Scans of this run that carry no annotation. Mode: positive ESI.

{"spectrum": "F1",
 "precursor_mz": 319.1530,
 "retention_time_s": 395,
 "peak_list": [[286.982,100],[287.985,15],[304.975,12],[305.911,1]]}

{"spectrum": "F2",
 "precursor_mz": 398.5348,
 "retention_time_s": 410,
 "peak_list": [[213.241,33],[253.139,62],[298.086,40],[310.132,100],[328.328,43],[348.152,32],[368.191,57],[381.189,54],[382.254,64],[383.306,36]]}

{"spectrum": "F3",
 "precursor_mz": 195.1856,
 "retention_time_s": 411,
 "peak_list": [[122.991,47],[133.178,66],[149.116,34],[150.116,45],[154.053,35],[163.209,89],[175.038,100],[176.933,50],[186.991,48],[190.804,58]]}

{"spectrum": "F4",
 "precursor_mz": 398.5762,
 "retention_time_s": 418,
 "peak_list": [[310.123,28],[327.236,36],[337.060,40],[338.123,58],[339.169,28],[348.099,29],[366.104,58],[380.119,100],[381.142,55],[382.220,27]]}

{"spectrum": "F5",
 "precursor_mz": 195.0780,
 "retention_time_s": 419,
 "peak_list": [[117.053,22],[133.125,74],[135.084,41],[136.053,47],[153.895,22],[161.178,49],[165.115,23],[174.915,93],[175.162,33],[176.048,100]]}

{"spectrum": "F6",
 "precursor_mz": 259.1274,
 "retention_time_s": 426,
 "peak_list": [[158.091,14],[173.963,100],[187.100,14],[207.101,77],[207.922,13],[209.042,12],[235.824,14],[239.044,38],[240.021,13],[241.098,27]]}

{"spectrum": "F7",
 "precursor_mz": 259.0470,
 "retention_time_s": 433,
 "peak_list": [[135.136,22],[158.200,13],[174.017,100],[207.088,74],[208.050,22],[235.817,18],[239.035,50],[240.038,19],[241.061,41],[241.773,12]]}

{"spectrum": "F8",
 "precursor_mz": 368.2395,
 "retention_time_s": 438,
 "peak_list": [[255.051,18],[307.095,36],[323.097,54],[325.072,100],[333.030,19],[340.107,37],[348.164,29],[349.202,34],[350.040,25],[351.072,43]]}

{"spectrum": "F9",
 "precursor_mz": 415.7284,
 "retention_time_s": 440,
 "peak_list": [[252.064,35],[266.097,33],[284.073,33],[364.150,31],[366.164,38],[382.141,30],[384.103,32],[396.132,45],[398.183,100],[399.151,27]]}

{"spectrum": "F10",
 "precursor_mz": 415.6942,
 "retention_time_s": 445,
 "peak_list": [[252.102,25],[266.140,31],[353.163,49],[354.108,26],[364.122,27],[382.124,27],[384.134,37],[396.182,100],[397.154,42],[398.132,59]]}

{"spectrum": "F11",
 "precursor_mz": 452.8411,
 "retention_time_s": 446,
 "peak_list": [[335.116,24],[407.080,16],[417.126,23],[419.119,21],[422.153,26],[433.050,23],[434.099,100],[435.106,47],[435.369,23],[436.155,37]]}

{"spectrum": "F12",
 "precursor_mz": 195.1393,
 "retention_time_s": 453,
 "peak_list": [[131.021,58],[133.021,17],[135.069,100],[147.115,48],[151.106,66],[152.177,54],[161.053,38],[175.184,34],[176.926,74],[178.804,48]]}

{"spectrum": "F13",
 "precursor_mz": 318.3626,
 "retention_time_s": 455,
 "peak_list": [[231.056,24],[255.076,9],[265.190,8],[282.256,39],[283.144,22],[286.950,23],[298.874,15],[299.089,33],[300.273,100],[301.101,19]]}

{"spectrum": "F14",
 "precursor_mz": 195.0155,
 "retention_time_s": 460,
 "peak_list": [[133.114,77],[149.998,91],[153.053,86],[175.022,100],[176.959,96]]}

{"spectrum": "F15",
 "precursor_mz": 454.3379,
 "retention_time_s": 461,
 "peak_list": [[290.065,47],[380.060,33],[396.241,31],[414.116,46],[431.663,34],[433.040,59],[435.334,67],[435.923,44],[436.234,100],[437.236,83]]}

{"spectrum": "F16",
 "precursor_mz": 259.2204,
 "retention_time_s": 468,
 "peak_list": [[158.165,12],[173.950,100],[187.030,12],[198.011,9],[198.213,15],[213.022,9],[216.121,13],[235.745,12],[240.119,8],[241.128,10]]}

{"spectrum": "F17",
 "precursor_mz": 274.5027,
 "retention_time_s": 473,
 "peak_list": [[102.109,28],[106.108,18],[144.066,21],[158.011,13],[228.126,7],[230.257,9],[239.082,8],[255.120,23],[256.213,100],[257.187,17]]}

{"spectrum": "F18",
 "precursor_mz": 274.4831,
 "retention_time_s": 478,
 "peak_list": [[102.124,58],[106.108,26],[144.071,100],[171.077,19],[213.160,21],[230.198,48],[254.156,22],[255.083,65],[255.285,37],[257.179,31]]}

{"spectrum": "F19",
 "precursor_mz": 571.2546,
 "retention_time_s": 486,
 "peak_list": [[496.982,4],[511.023,29],[512.073,9],[538.979,18],[539.999,6],[540.914,7],[541.989,3],[555.986,100],[556.983,28],[557.944,7]]}

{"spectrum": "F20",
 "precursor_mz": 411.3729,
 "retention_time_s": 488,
 "peak_list": [[190.034,76],[267.149,40],[283.116,100],[284.197,34],[288.952,23],[312.193,92],[383.318,72],[392.020,38],[393.225,29],[395.201,50]]}

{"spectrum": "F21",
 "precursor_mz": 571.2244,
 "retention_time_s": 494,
 "peak_list": [[437.157,71],[438.158,19],[510.976,37],[539.012,23],[552.749,28],[553.079,46],[554.066,22],[555.070,19],[555.977,100],[556.988,38]]}

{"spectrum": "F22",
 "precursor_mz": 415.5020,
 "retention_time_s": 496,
 "peak_list": [[119.100,76],[294.984,23],[360.095,25],[372.019,14],[380.187,21],[384.138,17],[396.212,16],[397.140,26],[398.168,100],[399.203,23]]}

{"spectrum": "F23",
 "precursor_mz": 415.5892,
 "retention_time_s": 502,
 "peak_list": [[119.097,42],[270.051,57],[310.219,34],[360.055,100],[370.070,27],[371.188,25],[396.286,23],[397.298,31],[398.153,62],[399.078,49]]}

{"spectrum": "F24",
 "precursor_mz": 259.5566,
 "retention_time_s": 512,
 "peak_list": [[173.967,100],[186.933,5],[187.106,6],[215.222,6],[230.131,7],[235.772,13],[236.790,6],[240.025,5],[241.752,6],[241.987,8]]}

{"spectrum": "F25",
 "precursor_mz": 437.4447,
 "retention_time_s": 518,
 "peak_list": [[263.116,19],[303.048,100],[303.970,14],[304.991,14],[319.242,16],[380.178,12],[391.209,37],[408.098,13],[419.259,25],[421.272,24]]}

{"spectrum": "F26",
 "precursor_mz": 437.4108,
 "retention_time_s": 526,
 "peak_list": [[161.117,12],[169.036,12],[239.120,23],[303.116,100],[363.258,11],[377.176,16],[391.173,16],[419.269,36],[420.896,18],[421.361,47]]}

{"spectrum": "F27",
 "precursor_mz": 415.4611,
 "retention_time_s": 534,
 "peak_list": [[119.135,100],[120.148,9],[126.996,8],[133.102,18],[247.058,9],[277.078,11],[279.096,7],[295.061,38],[360.043,10],[397.191,28]]}

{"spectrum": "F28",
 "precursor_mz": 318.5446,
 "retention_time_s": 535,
 "peak_list": [[120.116,3],[264.243,3],[265.253,6],[270.276,12],[271.334,3],[272.196,1],[282.291,59],[283.227,10],[300.269,100],[301.240,16]]}

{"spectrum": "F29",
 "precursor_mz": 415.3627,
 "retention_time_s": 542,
 "peak_list": [[119.102,100],[120.105,15],[133.105,31],[145.080,10],[259.021,7],[277.004,13],[295.103,28],[360.070,27],[370.048,7],[397.168,17]]}

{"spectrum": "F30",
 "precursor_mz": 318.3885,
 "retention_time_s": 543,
 "peak_list": [[106.064,19],[267.021,10],[270.203,16],[282.219,58],[283.048,38],[289.885,11],[298.241,15],[299.113,24],[300.226,100],[301.119,28]]}

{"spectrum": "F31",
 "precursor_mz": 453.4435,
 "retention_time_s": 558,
 "peak_list": [[175.133,100],[239.140,15],[394.015,15],[407.264,15],[409.268,13],[425.800,12],[434.198,18],[435.310,40],[436.390,22],[437.220,11]]}

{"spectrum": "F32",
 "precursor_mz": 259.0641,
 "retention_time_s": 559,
 "peak_list": [[158.086,12],[173.979,100],[175.085,4],[189.110,4],[233.810,8],[234.888,7],[235.795,15],[239.028,7],[239.741,5],[240.107,19]]}

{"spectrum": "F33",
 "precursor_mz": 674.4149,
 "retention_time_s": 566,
 "peak_list": [[348.138,16],[440.045,64],[441.057,28],[468.032,100],[468.438,16],[469.086,22],[555.443,27],[629.657,13],[656.147,100],[657.132,38]]}

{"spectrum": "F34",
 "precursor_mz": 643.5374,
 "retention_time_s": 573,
 "peak_list": [[419.100,13],[544.662,6],[555.976,7],[581.709,18],[595.522,6],[596.940,7],[624.177,26],[625.186,100],[626.186,36],[627.348,16]]}

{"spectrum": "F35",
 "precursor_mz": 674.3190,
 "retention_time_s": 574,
 "peak_list": [[539.117,27],[555.384,76],[556.372,24],[595.283,26],[628.761,20],[629.927,19],[655.321,100],[656.104,40],[657.081,38],[657.449,21]]}

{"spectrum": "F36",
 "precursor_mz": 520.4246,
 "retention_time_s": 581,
 "peak_list": [[177.052,18],[184.056,61],[420.837,11],[461.224,12],[475.794,12],[501.311,11],[502.306,100],[503.210,85],[503.347,13],[504.223,26]]}

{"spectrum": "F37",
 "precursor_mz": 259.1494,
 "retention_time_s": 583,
 "peak_list": [[158.112,10],[173.970,100],[212.938,24],[215.959,14],[229.062,26],[231.215,12],[235.764,17],[239.167,19],[240.136,18],[241.125,23]]}

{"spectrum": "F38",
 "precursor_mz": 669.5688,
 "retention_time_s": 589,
 "peak_list": [[255.087,2],[417.142,10],[418.202,2],[419.177,7],[420.146,2],[651.267,100],[652.190,39],[653.204,8]]}

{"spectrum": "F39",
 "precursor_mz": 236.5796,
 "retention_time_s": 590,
 "peak_list": [[118.074,39],[123.073,100],[149.078,28],[151.097,9],[161.087,33],[163.086,15],[164.998,9],[175.040,22],[207.100,32],[217.081,33]]}

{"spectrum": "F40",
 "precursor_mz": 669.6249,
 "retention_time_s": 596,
 "peak_list": [[255.043,4],[417.119,14],[418.145,4],[651.217,100],[651.394,8],[652.179,37],[653.178,8],[653.333,1]]}

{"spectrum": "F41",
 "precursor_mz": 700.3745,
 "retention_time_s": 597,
 "peak_list": [[346.031,3],[448.063,79],[449.066,20],[468.086,11],[538.122,70],[539.109,23],[657.149,4],[680.983,5],[682.106,100],[683.075,42]]}

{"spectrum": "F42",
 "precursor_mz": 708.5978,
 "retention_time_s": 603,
 "peak_list": [[265.134,3],[277.251,12],[321.173,6],[579.259,7],[588.386,3],[603.298,5],[647.372,4],[690.883,6],[691.374,100],[692.358,25]]}

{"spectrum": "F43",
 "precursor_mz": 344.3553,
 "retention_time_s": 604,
 "peak_list": [[184.237,21],[186.180,100],[240.189,33],[241.126,15],[245.046,24],[266.176,17],[297.968,14],[300.369,17],[327.138,46],[342.323,26]]}

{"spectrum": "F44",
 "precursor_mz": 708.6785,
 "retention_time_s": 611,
 "peak_list": [[463.001,13],[545.427,12],[587.391,39],[588.361,17],[663.069,33],[663.362,13],[663.858,12],[670.196,12],[691.310,100],[692.303,22]]}

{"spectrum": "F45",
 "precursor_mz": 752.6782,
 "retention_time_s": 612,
 "peak_list": [[453.106,10],[523.140,10],[523.463,9],[660.062,16],[661.156,53],[662.001,14],[663.065,11],[704.094,17],[705.047,100],[705.966,19]]}

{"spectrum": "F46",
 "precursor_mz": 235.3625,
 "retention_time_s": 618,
 "peak_list": [[123.067,100],[137.065,2],[149.048,20],[151.041,7],[161.037,22],[163.060,16],[165.042,7],[175.060,16],[207.149,18],[217.110,19]]}

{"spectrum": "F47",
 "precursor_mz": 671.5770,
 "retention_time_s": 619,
 "peak_list": [[257.061,3],[419.155,12],[420.130,4],[653.240,100],[653.818,1],[654.240,34],[655.284,9]]}

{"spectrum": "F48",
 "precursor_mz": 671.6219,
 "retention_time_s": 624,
 "peak_list": [[257.109,2],[419.170,15],[420.224,3],[653.245,100],[653.633,1],[654.219,37],[655.235,8]]}

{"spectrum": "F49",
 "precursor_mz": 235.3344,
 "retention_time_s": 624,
 "peak_list": [[123.045,100],[149.067,25],[151.035,14],[161.037,36],[163.059,15],[165.036,13],[175.061,15],[177.052,4],[207.086,11],[217.098,26]]}

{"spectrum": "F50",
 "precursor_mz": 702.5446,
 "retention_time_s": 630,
 "peak_list": [[348.094,14],[468.084,100],[468.469,8],[469.095,24],[658.011,12],[658.243,8],[659.084,12],[684.137,44],[685.144,17],[700.208,8]]}

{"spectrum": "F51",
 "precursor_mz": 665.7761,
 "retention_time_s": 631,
 "peak_list": [[235.126,100],[236.073,1],[397.174,1],[485.557,5],[485.889,8],[486.250,11],[486.581,14],[486.994,5],[608.337,2],[647.236,1]]}

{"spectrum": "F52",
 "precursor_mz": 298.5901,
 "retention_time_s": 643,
 "peak_list": [[137.084,16],[183.172,14],[186.010,40],[212.209,14],[215.053,14],[254.990,16],[261.274,17],[279.194,100],[280.174,26],[281.053,12]]}

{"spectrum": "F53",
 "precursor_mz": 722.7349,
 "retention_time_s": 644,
 "peak_list": [[221.113,6],[247.151,6],[291.215,14],[292.222,5],[335.167,10],[579.143,4],[661.374,11],[704.818,5],[705.374,100],[706.407,19]]}

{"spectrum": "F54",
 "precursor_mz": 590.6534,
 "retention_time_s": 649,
 "peak_list": [[255.176,4],[291.219,12],[292.190,3],[335.196,4],[447.147,7],[448.237,3],[485.273,3],[573.282,100],[574.288,25],[575.193,3]]}

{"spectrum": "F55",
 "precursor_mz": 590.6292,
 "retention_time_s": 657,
 "peak_list": [[291.200,18],[292.172,5],[335.130,5],[447.224,9],[448.269,4],[485.314,6],[529.315,5],[573.311,100],[574.306,33],[575.257,6]]}

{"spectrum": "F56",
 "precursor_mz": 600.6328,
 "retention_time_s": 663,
 "peak_list": [[177.100,5],[221.175,5],[309.157,5],[327.198,5],[371.213,6],[415.219,100],[416.223,11],[582.545,6],[583.315,34],[584.275,7]]}

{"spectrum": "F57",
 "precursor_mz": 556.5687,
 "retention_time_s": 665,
 "peak_list": [[177.041,4],[283.247,5],[327.156,3],[371.200,100],[372.202,19],[478.178,6],[538.313,5],[538.600,4],[539.342,41],[540.258,10]]}

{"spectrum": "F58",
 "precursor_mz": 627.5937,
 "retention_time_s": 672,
 "peak_list": [[226.241,12],[257.118,100],[258.116,20],[415.198,16],[419.145,38],[420.253,14],[465.195,16],[609.268,17],[610.403,34],[611.395,44]]}

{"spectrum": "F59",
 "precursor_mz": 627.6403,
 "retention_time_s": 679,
 "peak_list": [[257.159,100],[354.898,36],[371.117,54],[415.163,71],[581.594,34],[608.316,30],[609.390,93],[610.311,88],[611.364,76],[612.298,31]]}

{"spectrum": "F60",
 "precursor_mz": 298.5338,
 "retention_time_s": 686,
 "peak_list": [[149.184,46],[187.086,51],[199.204,51],[241.304,70],[252.167,55],[253.959,62],[266.209,100],[270.125,49],[279.201,100],[281.171,83]]}

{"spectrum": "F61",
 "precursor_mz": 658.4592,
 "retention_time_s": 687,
 "peak_list": [[265.094,2],[315.264,1],[371.209,2],[415.272,1],[459.265,38],[460.258,6],[639.717,2],[640.345,100],[641.307,44],[642.363,10]]}

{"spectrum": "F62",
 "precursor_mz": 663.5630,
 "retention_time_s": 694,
 "peak_list": [[218.158,9],[336.144,73],[337.150,16],[354.150,8],[355.139,3],[449.242,26],[450.246,8],[549.252,100],[550.277,33],[551.291,3]]}

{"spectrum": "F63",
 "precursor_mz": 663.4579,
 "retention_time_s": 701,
 "peak_list": [[218.102,10],[336.145,71],[337.108,14],[354.222,9],[449.260,26],[549.254,100],[550.249,21],[551.297,14],[552.238,6],[607.320,16]]}

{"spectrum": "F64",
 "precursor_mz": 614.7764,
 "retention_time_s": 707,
 "peak_list": [[177.083,6],[265.126,5],[271.175,6],[309.115,6],[315.228,9],[415.218,34],[509.412,7],[553.285,4],[597.336,100],[598.307,19]]}

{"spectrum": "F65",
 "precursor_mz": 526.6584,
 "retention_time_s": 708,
 "peak_list": [[177.169,2],[271.065,3],[315.091,4],[327.196,46],[328.177,7],[421.237,2],[508.517,2],[509.343,100],[509.905,3],[510.351,24]]}

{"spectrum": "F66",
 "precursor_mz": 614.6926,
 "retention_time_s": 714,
 "peak_list": [[271.164,6],[283.167,7],[315.243,7],[327.137,7],[415.203,78],[416.244,10],[509.299,6],[597.362,100],[598.235,15],[598.424,6]]}

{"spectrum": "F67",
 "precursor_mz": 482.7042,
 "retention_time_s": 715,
 "peak_list": [[177.118,2],[271.239,1],[283.144,16],[284.231,2],[464.563,2],[465.317,100],[466.313,27],[467.317,4]]}

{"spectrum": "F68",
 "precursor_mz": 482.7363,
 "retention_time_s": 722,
 "peak_list": [[177.095,2],[283.136,38],[284.086,5],[315.045,3],[439.825,2],[464.513,4],[465.355,100],[466.361,21],[467.298,5],[474.221,4]]}

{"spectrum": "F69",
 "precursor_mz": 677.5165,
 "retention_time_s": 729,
 "peak_list": [[218.145,13],[336.181,74],[350.177,42],[351.240,14],[354.134,18],[463.286,39],[464.219,15],[549.233,43],[563.255,100],[564.252,22]]}

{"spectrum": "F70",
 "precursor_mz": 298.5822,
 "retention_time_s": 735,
 "peak_list": [[133.085,19],[175.053,19],[186.107,32],[236.742,36],[240.022,19],[241.087,34],[255.117,44],[279.348,35],[280.244,100],[281.116,30]]}

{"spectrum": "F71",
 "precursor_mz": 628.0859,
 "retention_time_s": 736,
 "peak_list": [[415.271,18],[501.161,17],[544.202,38],[545.185,100],[546.172,34],[585.396,16],[586.119,40],[586.554,24],[587.091,18],[587.571,14]]}

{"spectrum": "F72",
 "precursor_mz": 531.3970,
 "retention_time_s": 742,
 "peak_list": [[235.163,54],[243.060,23],[279.098,14],[297.090,100],[298.125,14],[307.122,31],[397.096,35],[411.168,48],[412.193,10],[485.054,10]]}

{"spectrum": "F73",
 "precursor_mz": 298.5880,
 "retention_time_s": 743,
 "peak_list": [[130.959,35],[169.084,37],[204.146,30],[234.178,32],[240.022,37],[241.190,63],[250.955,31],[253.191,100],[279.098,54],[283.152,69]]}

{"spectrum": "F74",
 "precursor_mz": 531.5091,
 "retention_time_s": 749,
 "peak_list": [[279.162,28],[297.078,100],[411.293,100],[421.065,20],[471.109,21],[479.090,21],[485.055,54],[512.431,31],[513.112,38],[515.301,55]]}

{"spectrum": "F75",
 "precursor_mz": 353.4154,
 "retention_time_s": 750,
 "peak_list": [[168.991,53],[208.975,31],[221.211,28],[310.972,32],[316.145,26],[334.051,100],[335.144,63],[335.803,26],[336.370,24],[339.738,29]]}

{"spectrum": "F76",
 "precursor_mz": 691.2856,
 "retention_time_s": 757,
 "peak_list": [[336.151,26],[350.164,59],[351.160,15],[463.279,19],[477.269,14],[563.274,100],[564.259,17],[577.265,42],[578.217,11],[675.276,77]]}

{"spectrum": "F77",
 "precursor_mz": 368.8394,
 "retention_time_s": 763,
 "peak_list": [[251.084,45],[284.294,33],[287.054,34],[321.994,63],[324.285,100],[326.170,54],[327.311,62],[334.209,36],[347.991,34],[351.210,44]]}

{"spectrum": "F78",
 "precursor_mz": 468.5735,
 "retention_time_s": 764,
 "peak_list": [[239.046,10],[267.190,8],[283.182,41],[421.292,11],[422.518,9],[449.313,33],[449.940,13],[450.333,56],[451.302,100],[452.286,43]]}

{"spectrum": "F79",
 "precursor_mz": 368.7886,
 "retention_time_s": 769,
 "peak_list": [[142.085,23],[243.272,36],[324.331,100],[326.737,31],[327.241,21],[339.272,22],[345.133,28],[347.408,21],[349.268,24],[352.308,23]]}

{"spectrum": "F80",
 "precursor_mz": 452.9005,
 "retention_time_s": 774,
 "peak_list": [[172.188,5],[184.225,9],[239.101,9],[310.366,8],[311.311,3],[312.389,100],[313.355,23],[314.338,3],[435.254,12],[436.325,4]]}

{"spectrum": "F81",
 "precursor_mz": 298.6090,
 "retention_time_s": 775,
 "peak_list": [[113.138,29],[133.085,26],[158.866,32],[175.104,39],[209.178,30],[252.764,100],[253.241,37],[277.710,38],[280.272,29],[281.108,56]]}

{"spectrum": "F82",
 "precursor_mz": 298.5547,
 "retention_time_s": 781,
 "peak_list": [[181.991,76],[186.956,57],[210.960,86],[225.210,68],[241.170,67],[250.873,80],[252.820,78],[279.297,100],[281.172,62],[284.105,60]]}

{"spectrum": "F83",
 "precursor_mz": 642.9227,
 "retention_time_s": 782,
 "peak_list": [[221.108,4],[299.193,6],[343.229,6],[415.238,22],[416.280,3],[581.352,3],[624.872,4],[625.387,100],[626.364,26],[627.338,3]]}

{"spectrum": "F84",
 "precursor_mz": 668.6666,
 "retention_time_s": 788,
 "peak_list": [[223.871,1],[224.192,10],[225.159,2],[346.202,8],[347.176,2],[445.265,100],[446.234,25],[470.232,3],[650.642,1],[658.224,1]]}

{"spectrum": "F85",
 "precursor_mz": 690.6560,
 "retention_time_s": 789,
 "peak_list": [[363.164,16],[462.270,100],[463.300,23],[464.212,6],[477.242,20],[478.261,9],[576.301,96],[577.306,29],[591.261,23],[662.397,7]]}

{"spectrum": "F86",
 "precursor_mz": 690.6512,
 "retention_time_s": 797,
 "peak_list": [[363.195,13],[462.283,78],[463.321,18],[477.333,18],[478.279,10],[503.245,19],[576.323,100],[577.390,26],[591.330,30],[671.343,20]]}

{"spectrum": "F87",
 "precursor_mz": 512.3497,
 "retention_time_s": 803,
 "peak_list": [[256.267,24],[283.238,38],[284.289,12],[311.290,12],[327.171,22],[492.407,8],[493.363,100],[494.343,40],[495.270,36],[496.361,12]]}

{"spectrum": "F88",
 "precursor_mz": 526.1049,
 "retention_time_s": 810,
 "peak_list": [[177.079,10],[189.102,10],[270.265,36],[283.285,53],[327.149,80],[339.232,21],[451.319,12],[507.354,36],[508.311,11],[509.332,100]]}

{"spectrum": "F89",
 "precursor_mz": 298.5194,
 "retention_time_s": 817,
 "peak_list": [[133.094,94],[139.179,58],[221.084,100],[242.187,82],[242.928,72],[252.787,89],[253.182,60],[263.178,79],[272.126,66],[280.117,89]]}

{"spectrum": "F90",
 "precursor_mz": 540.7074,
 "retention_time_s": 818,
 "peak_list": [[256.278,75],[257.270,17],[283.178,12],[284.295,30],[285.188,4],[311.298,100],[312.318,19],[327.172,8],[522.316,4],[523.300,10]]}

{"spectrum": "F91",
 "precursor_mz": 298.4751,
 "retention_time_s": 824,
 "peak_list": [[197.116,35],[217.010,38],[246.178,57],[253.138,100],[256.241,34],[270.883,33],[273.779,33],[279.061,49],[280.249,54],[281.082,41]]}

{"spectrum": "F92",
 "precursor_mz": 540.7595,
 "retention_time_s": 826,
 "peak_list": [[256.269,84],[283.252,28],[311.324,100],[312.321,24],[327.157,73],[328.172,15],[371.149,12],[522.762,15],[523.352,73],[524.357,29]]}

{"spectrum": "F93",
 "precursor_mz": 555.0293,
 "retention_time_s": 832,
 "peak_list": [[270.284,67],[283.270,68],[284.299,23],[298.315,69],[299.358,20],[311.314,100],[312.331,24],[371.133,28],[537.300,59],[538.394,15]]}

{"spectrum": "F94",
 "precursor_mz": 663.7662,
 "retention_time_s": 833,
 "peak_list": [[283.283,18],[307.230,6],[309.220,6],[495.249,39],[496.254,15],[497.283,9],[551.315,78],[552.316,34],[607.302,100],[608.303,26]]}

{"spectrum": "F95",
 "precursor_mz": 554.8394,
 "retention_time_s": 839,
 "peak_list": [[270.288,29],[283.292,38],[298.360,21],[311.307,38],[312.310,13],[327.103,37],[371.164,40],[537.387,100],[538.332,41],[539.386,26]]}

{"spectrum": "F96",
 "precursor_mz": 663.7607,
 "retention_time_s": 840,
 "peak_list": [[283.276,9],[489.392,6],[495.260,24],[496.302,15],[497.217,4],[551.308,78],[552.277,34],[553.280,5],[607.339,100],[608.321,34]]}

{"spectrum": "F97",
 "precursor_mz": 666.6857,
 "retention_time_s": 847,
 "peak_list": [[281.093,3],[283.267,100],[284.288,19],[309.271,79],[310.256,24],[358.372,6],[552.350,3],[553.288,3],[609.258,6],[609.479,3]]}

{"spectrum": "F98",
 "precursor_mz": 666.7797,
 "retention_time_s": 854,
 "peak_list": [[283.242,100],[284.261,18],[309.342,74],[310.342,33],[311.323,17],[552.290,9],[553.267,13],[608.230,9],[609.263,50],[650.608,14]]}

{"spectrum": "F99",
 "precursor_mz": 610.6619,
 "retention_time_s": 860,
 "peak_list": [[268.983,16],[269.940,4],[270.996,2],[284.997,8],[285.949,3],[286.942,2],[355.034,100],[356.047,25],[357.027,12],[414.989,2]]}

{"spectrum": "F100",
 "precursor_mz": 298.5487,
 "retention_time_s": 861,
 "peak_list": [[121.990,39],[176.804,25],[193.084,71],[206.991,26],[221.054,61],[250.777,73],[251.180,94],[252.823,78],[279.132,100],[281.171,92]]}

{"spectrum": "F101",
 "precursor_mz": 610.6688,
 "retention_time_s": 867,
 "peak_list": [[268.950,12],[269.990,2],[270.949,3],[284.979,11],[285.932,2],[286.952,2],[355.017,100],[356.020,22],[357.033,12],[371.018,2]]}

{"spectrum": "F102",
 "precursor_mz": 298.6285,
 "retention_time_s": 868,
 "peak_list": [[141.178,26],[206.772,27],[227.272,25],[240.209,36],[252.718,100],[253.087,24],[261.022,43],[270.289,28],[279.233,50],[294.991,49]]}

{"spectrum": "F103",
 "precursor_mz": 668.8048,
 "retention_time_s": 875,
 "peak_list": [[283.267,100],[311.297,84],[312.252,18],[429.087,26],[430.006,13],[607.256,9],[625.321,42],[650.755,16],[651.479,10],[656.272,12]]}

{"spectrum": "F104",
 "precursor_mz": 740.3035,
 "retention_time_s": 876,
 "peak_list": [[233.141,70],[309.161,51],[407.133,100],[483.252,54],[510.584,44],[569.299,50],[656.386,46],[667.229,43],[721.456,50],[737.429,44]]}

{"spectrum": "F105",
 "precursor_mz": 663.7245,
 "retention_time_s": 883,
 "peak_list": [[233.093,4],[495.222,23],[496.272,14],[497.230,3],[551.299,85],[552.288,27],[607.328,100],[608.311,26],[609.325,3],[647.476,4]]}

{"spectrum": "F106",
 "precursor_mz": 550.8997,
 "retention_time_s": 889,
 "peak_list": [[283.092,8],[296.329,5],[298.341,83],[299.358,16],[341.235,4],[487.364,3],[531.391,3],[532.395,3],[533.259,7],[535.370,100]]}

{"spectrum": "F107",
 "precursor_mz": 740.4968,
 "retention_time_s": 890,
 "peak_list": [[233.141,86],[291.107,96],[367.164,81],[483.138,64],[627.714,61],[647.760,55],[664.389,83],[715.821,57],[729.741,59],[737.461,100]]}

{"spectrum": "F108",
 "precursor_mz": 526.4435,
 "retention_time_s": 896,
 "peak_list": [[283.231,5],[308.851,3],[315.185,4],[327.170,72],[328.172,9],[357.286,3],[507.384,8],[508.353,9],[509.298,100],[510.342,25]]}

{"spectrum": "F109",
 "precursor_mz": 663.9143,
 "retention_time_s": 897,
 "peak_list": [[283.324,13],[490.367,5],[495.282,23],[496.269,17],[543.375,5],[551.287,71],[552.298,35],[607.342,100],[608.364,29],[645.566,4]]}

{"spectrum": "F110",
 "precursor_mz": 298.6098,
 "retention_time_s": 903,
 "peak_list": [[121.022,52],[127.147,36],[133.116,39],[145.021,48],[150.115,49],[207.116,33],[253.055,89],[268.295,100],[279.185,87],[281.243,51]]}

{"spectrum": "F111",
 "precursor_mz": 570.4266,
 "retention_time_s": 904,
 "peak_list": [[271.200,8],[283.180,6],[313.159,6],[327.134,6],[371.181,100],[372.177,17],[551.382,16],[552.326,6],[553.358,72],[554.357,18]]}

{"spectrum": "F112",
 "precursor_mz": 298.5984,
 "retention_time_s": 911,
 "peak_list": [[157.053,50],[177.017,58],[181.115,45],[197.116,34],[252.178,21],[252.777,37],[253.127,100],[256.241,74],[281.115,29],[282.211,23]]}

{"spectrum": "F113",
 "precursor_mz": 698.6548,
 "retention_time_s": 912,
 "peak_list": [[385.287,45],[497.217,8],[501.302,100],[502.328,17],[515.334,7],[519.349,49],[520.308,20],[652.839,7],[653.348,35],[654.279,16]]}

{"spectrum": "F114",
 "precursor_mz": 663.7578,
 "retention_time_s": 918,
 "peak_list": [[495.286,33],[496.265,24],[497.172,3],[551.320,81],[551.684,2],[552.279,40],[553.301,7],[607.345,100],[608.306,31],[609.334,5]]}

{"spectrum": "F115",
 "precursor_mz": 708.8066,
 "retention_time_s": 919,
 "peak_list": [[551.341,6],[552.294,2],[607.366,33],[607.964,1],[608.363,17],[609.321,3],[663.434,100],[663.772,3],[664.357,38],[665.348,2]]}

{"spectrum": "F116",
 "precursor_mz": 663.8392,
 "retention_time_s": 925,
 "peak_list": [[495.262,21],[496.283,12],[497.241,4],[551.298,79],[551.776,2],[552.239,29],[553.246,7],[607.348,100],[608.312,27],[609.284,3]]}

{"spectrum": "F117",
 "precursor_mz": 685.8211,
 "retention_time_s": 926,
 "peak_list": [[341.241,58],[428.935,58],[459.366,30],[480.476,66],[612.803,41],[620.365,31],[639.997,40],[641.179,51],[652.961,100],[669.358,47]]}

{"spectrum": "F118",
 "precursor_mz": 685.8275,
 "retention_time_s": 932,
 "peak_list": [[429.031,100],[430.076,34],[513.264,35],[515.264,37],[632.256,24],[640.176,25],[667.370,27],[668.121,29],[668.345,35],[669.374,21]]}

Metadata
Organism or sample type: Fungi
MS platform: amaZon X
Preparation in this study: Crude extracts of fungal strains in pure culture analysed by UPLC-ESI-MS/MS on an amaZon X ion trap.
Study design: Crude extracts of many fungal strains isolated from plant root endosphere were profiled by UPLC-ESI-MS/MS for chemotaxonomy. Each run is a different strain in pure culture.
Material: crude extract of pure fungal culture
Setting: root endosphere isolate
Method: UPLC-ESI-MS/MS, amaZon X
Project: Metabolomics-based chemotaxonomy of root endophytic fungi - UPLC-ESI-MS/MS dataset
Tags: Endophytes, Fungi
MassIVE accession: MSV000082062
